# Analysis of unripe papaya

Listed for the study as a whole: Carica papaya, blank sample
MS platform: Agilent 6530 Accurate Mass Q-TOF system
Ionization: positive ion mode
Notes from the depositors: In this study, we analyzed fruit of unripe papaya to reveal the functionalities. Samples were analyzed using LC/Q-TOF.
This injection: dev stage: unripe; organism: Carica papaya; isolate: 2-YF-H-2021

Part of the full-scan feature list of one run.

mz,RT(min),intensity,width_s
495.013,2.12,2.5e3,6
411.088,2.12,1.9e3,5
164.066,2.12,1.7e3,2
275.068,2.12,1.5e3,3
241.075,2.12,1.5e3,2
266.035,2.12,1.4e3,1
383.094,2.12,3.8e3,3
263.060,2.12,3.2e3,5
261.076,2.12,3.1e3,5
213.062,2.12,2.3e3,4
599.272,2.12,1.9e3,5
295.011,2.12,1.8e3,5
375.111,2.12,1.3e3,6
385.090,2.13,4.1e3,12
275.156,2.13,2.9e3,8
330.137,2.13,2.6e3,5
208.031,2.13,2.2e3,5
483.069,2.13,1.7e3,4
465.060,2.13,1.5e3,11
234.989,2.13,2.5e3,7
298.139,2.13,2.4e3,2
200.544,2.13,2.1e3,7
190.027,2.13,1.3e3,2
298.134,2.13,2.6e3,6
167.019,2.13,1.5e3,6
482.073,2.14,2.0e3,4
185.032,2.14,1.8e3,7
221.030,2.14,1.5e3,4
301.010,2.14,2.5e3,1
304.079,2.14,2.1e3,3
157.013,2.14,1.8e3,3
216.978,2.14,1.8e3,7
183.551,2.15,4.0e3,11
206.099,2.15,2.0e3,3
275.996,2.15,1.8e3,6
168.059,2.15,1.7e3,1
397.044,2.15,1.3e3,2
256.082,2.15,3.9e3,7
213.058,2.15,1.9e3,2
413.107,2.15,1.9e3,2
233.046,2.15,1.5e3,4
281.572,2.15,1.4e3,2
219.095,2.16,2.9e3,6
124.033,2.16,1.7e3,6
383.100,2.16,2.4e3,5
482.081,2.17,2.4e3,6
483.072,2.17,2.1e3,9
215.051,2.17,2.0e3,4
445.080,2.17,2.1e3,7
314.103,2.17,1.7e3,2
304.084,2.18,2.9e3,6
122.537,2.18,1.8e3,6
495.018,2.18,1.3e3,2
220.080,2.18,2.6e3,2
326.114,2.18,2.2e3,1
158.971,2.18,2.0e3,2
184.064,2.18,3.4e3,9
290.580,2.18,1.9e3,4
292.104,2.18,1.7e3,1
233.050,2.18,1.5e3,3
211.073,2.18,1.3e3,1
207.052,2.19,3.1e3,8
332.965,2.19,2.4e3,1
178.108,2.19,2.2e3,2
161.051,2.19,1.9e3,1
361.153,2.19,1.9e3,5
314.108,2.19,1.8e3,2
199.101,2.19,1.8e3,2
167.023,2.19,1.5e3,2
263.155,2.19,2.3e3,4
129.052,2.19,2.1e3,6
191.039,2.20,3.5e3,11
312.071,2.20,3.0e3,8
206.097,2.20,1.9e3,2
157.017,2.20,1.8e3,3
251.047,2.20,1.4e3,3
233.981,2.20,1.4e3,8
271.079,2.20,1.4e3,2
174.969,2.20,1.3e3,10
117.060,2.20,1.3e3,5
125.070,2.20,1.4e3,3
497.050,2.21,3.2e3,10
291.114,2.21,2.4e3,2
178.105,2.21,2.4e3,2
332.960,2.21,2.3e3,5
383.105,2.21,1.9e3,2
292.110,2.21,1.6e3,2
151.032,2.21,1.5e3,2
265.026,2.21,2.7e3,3
134.072,2.21,2.7e3,3
113.962,2.21,2.3e3,3
330.131,2.21,1.3e3,3
167.019,2.21,1.3e3,4
193.060,2.22,3.5e3,3
265.097,2.22,1.9e3,2
181.087,2.22,1.8e3,4
513.022,2.22,1.8e3,4
157.013,2.22,1.8e3,7
482.072,2.22,1.8e3,3
131.047,2.22,1.8e3,8
468.126,2.22,1.7e3,4
113.531,2.22,1.3e3,2
367.165,2.22,3.0e3,2
205.116,2.22,2.6e3,4
266.253,2.22,2.0e3,5
301.010,2.23,3.8e3,5
158.968,2.23,2.6e3,2
211.075,2.23,1.5e3,2
199.024,2.23,1.4e3,1
161.046,2.23,2.7e3,3
220.084,2.23,2.3e3,5
234.988,2.23,1.9e3,3
122.964,2.23,1.5e3,7
367.170,2.23,3.0e3,2
280.994,2.24,2.6e3,9
131.050,2.24,1.5e3,2
350.137,2.24,1.5e3,4
251.045,2.24,1.4e3,2
153.041,2.24,1.4e3,5
110.010,2.25,4.2e3,6
146.050,2.25,1.9e3,5
260.118,2.25,1.6e3,2
141.958,2.25,4.0e3,8
151.035,2.25,2.0e3,7
232.041,2.25,1.4e3,3
136.061,2.26,2.5e3,4
318.095,2.26,1.4e3,3
517.122,2.27,3.0e3,7
502.112,2.27,2.1e3,3
533.100,2.27,1.4e3,2
152.056,2.27,4.4e3,4
408.193,2.27,2.7e3,5
353.039,2.27,2.5e3,13
128.039,2.27,2.1e3,4
502.120,2.27,1.8e3,2
370.010,2.27,1.6e3,2
300.127,2.27,1.5e3,3
246.135,2.28,2.8e3,5
173.091,2.28,2.3e3,4
369.152,2.28,1.6e3,4
294.120,2.28,4.2e3,2
198.027,2.28,2.6e3,2
364.114,2.28,2.0e3,4
482.138,2.28,1.9e3,5
460.194,2.28,1.7e3,2
112.083,2.28,1.7e3,3
212.121,2.28,1.5e3,2
359.595,2.28,1.3e3,2
219.095,2.28,3.9e3,3
469.133,2.28,3.6e3,4
379.102,2.28,3.0e3,2
775.207,2.28,2.4e3,4
352.163,2.28,2.2e3,5
278.571,2.28,1.9e3,3
367.165,2.28,1.9e3,2
460.201,2.28,1.7e3,4
428.174,2.28,1.7e3,2
168.016,2.28,1.7e3,2
161.056,2.28,1.7e3,2
614.158,2.28,1.5e3,4
350.143,2.28,1.5e3,3
203.179,2.28,1.3e3,4
234.129,2.29,4.0e3,4
192.060,2.29,3.6e3,2
233.116,2.29,2.7e3,3
189.080,2.29,2.5e3,1
148.093,2.29,2.1e3,5
284.099,2.29,2.1e3,4
203.098,2.29,2.0e3,4
141.020,2.29,1.7e3,4
499.111,2.29,1.6e3,3
101.017,2.29,1.4e3,3
364.190,2.29,1.4e3,4
377.001,2.29,1.4e3,2
338.063,2.29,3.6e3,9
233.113,2.29,3.3e3,4
162.076,2.29,3.1e3,4
141.016,2.29,2.0e3,3
155.079,2.29,1.7e3,3
139.041,2.29,1.5e3,3
288.066,2.29,1.3e3,3
211.074,2.29,1.3e3,5
446.148,2.30,4.3e3,2
613.155,2.30,4.2e3,4
154.006,2.30,3.9e3,7
381.179,2.30,3.2e3,4
144.099,2.30,3.1e3,4
291.118,2.30,3.0e3,2
179.048,2.30,2.7e3,4
243.063,2.30,2.7e3,5
210.070,2.30,2.5e3,4
241.074,2.30,1.7e3,5
157.009,2.30,1.7e3,2
258.124,2.30,1.6e3,2
55.055,2.30,1.4e3,4
169.034,2.30,3.9e3,9
368.003,2.30,3.8e3,10
148.063,2.30,3.6e3,5
219.130,2.30,2.9e3,4
161.065,2.30,2.3e3,2
